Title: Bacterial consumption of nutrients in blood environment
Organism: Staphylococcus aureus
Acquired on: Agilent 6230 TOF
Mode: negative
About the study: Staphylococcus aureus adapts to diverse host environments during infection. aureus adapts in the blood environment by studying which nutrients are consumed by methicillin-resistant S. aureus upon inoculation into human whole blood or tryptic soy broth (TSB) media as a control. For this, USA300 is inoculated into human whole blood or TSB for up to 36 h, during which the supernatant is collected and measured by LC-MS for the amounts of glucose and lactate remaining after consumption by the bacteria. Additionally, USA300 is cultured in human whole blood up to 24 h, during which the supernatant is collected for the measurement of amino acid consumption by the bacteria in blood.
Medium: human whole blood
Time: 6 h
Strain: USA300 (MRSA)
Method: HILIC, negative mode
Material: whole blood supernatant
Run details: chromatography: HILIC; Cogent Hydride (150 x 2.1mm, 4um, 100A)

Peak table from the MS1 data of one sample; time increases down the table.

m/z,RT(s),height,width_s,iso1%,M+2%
257.120,699,6.2e3,5,-,-
240.083,700,1.0e4,8,-,-
328.028,700,9.4e3,9,-,-
775.326,700,8.9e3,9,-,-
159.974,700,7.2e3,12,-,-
197.025,700,6.5e3,20,-,-
196.032,700,5.9e3,13,-,-
213.947,701,1.6e4,7,-,-
182.987,701,8.3e3,20,-,-
90.135,703,1.5e4,8,-,-
513.040,703,6.1e3,5,-,-
529.012,703,6.0e3,14,-,-
251.097,703,6.0e3,8,-,-
186.972,704,3.3e4,70,-,-
461.022,704,7.2e3,10,-,-
393.042,704,6.6e3,12,-,-
180.852,704,6.1e3,15,-,-
322.148,705,2.4e4,8,-,-
421.143,705,1.8e4,15,24,-
177.075,705,7.5e3,12,-,-
642.290,705,6.2e3,4,-,-
283.016,706,2.1e4,8,-,-
131.081,706,1.8e4,13,-,-
285.152,706,1.6e4,6,-,-
224.996,706,1.1e4,23,-,-
443.132,706,9.1e3,16,-,-
243.083,706,8.7e3,7,-,-
297.045,707,2.5e4,15,-,-
191.102,707,2.0e4,8,-,-
206.960,707,1.7e4,26,-,-
160.956,707,1.4e4,27,-,-
229.057,707,1.1e4,6,-,-
250.129,707,1.0e4,27,-,-
921.674,707,9.9e3,9,60,-
291.202,707,9.2e3,4,-,-
1037.996,707,8.2e3,7,-,-
334.931,707,7.5e3,24,-,-
435.143,707,6.9e3,7,-,-
94.011,707,6.7e3,91,-,-
327.170,707,6.2e3,12,-,-
